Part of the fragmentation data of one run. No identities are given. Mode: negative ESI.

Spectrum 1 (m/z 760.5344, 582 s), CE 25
mz,height
140.0110,32
177.1640,32
228.9480,39
229.1960,63
255.2342,31
283.2427,422
327.2329,999
432.2876,120
450.2996,341
760.5289,454

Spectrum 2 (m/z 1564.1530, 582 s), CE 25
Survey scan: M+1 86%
mz,height
82.7275,36
255.2327,300
281.2484,854
480.3094,54
744.5552,999
804.5764,59

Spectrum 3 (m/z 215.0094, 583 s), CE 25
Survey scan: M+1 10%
mz,height
214.9611,6
214.9702,6
215.0093,999
215.0480,6
215.0589,7
215.1267,8

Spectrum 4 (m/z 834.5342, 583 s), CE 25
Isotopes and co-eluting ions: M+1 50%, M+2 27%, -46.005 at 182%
mz,height
75.0075,193
78.9580,153
96.9686,45
152.9949,399
281.2490,85
283.2647,999
301.2039,46
301.2433,31
327.2317,247
419.2570,662
437.2677,291
463.2249,69
744.5543,70
747.4968,636
834.5372,237

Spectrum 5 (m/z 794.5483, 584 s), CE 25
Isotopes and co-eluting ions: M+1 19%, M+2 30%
mz,height
168.0424,36
255.2329,45
259.2430,60
281.2487,127
283.2642,405
303.2328,999
508.3409,88
744.5560,84

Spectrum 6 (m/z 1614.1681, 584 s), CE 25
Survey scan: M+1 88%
mz,height
82.7275,35
88.2848,37
168.0422,34
255.2328,300
259.2427,48
281.2484,942
283.2640,314
303.2328,917
480.3101,55
508.3405,90
744.5554,980
794.5707,999
804.5768,47
854.5921,43

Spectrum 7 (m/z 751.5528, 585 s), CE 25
mz,height
259.2437,56
283.2642,336
303.2328,999
304.2363,217
329.2480,190
330.2520,209
438.2985,34
464.3145,44
465.3039,96

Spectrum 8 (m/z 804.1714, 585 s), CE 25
mz,height
255.2329,315
281.2485,999
480.3099,64
744.5558,594

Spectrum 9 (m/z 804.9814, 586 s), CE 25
mz,height
255.2329,353
256.2359,42
281.2485,999
282.2516,132
480.3105,56
744.5556,435
745.5587,210

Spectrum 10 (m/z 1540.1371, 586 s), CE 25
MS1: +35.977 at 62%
mz,height
87.6630,201
98.2798,221
132.9285,167
196.1755,165
255.2319,368
269.2491,300
279.2342,993
280.2350,379
281.2470,229
282.2503,206
301.2118,999
618.2303,199
647.4023,180
728.5222,258
729.5246,304
745.5483,261
790.5514,284

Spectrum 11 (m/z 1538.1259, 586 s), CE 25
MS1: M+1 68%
mz,height
95.9660,61
98.2805,75
104.0400,66
109.4484,70
110.9503,82
144.9164,69
255.2322,460
269.2484,344
279.2326,999
281.2483,345
287.9662,68
296.3141,63
445.3758,75
466.2980,97
480.3170,71
718.5388,299
728.5275,721
744.5527,403
931.7009,81
1058.5310,83

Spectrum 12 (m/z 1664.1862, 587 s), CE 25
mz,height
259.2432,53
283.2641,377
284.2675,88
303.2327,999
304.2361,280
508.3408,90
509.3437,32
794.5708,735
795.5741,686
854.5933,31
855.5954,34

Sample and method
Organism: Mus musculus
Mass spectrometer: Thermo Q Exactive Plus Orbitrap
Study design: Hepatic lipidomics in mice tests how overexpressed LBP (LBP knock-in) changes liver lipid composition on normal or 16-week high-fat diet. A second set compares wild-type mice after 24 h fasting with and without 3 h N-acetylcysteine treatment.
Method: negative mode, reversed phase C18
Genotype: wild type
Treatment: 24 h fasting, no NAC
Material: liver
Run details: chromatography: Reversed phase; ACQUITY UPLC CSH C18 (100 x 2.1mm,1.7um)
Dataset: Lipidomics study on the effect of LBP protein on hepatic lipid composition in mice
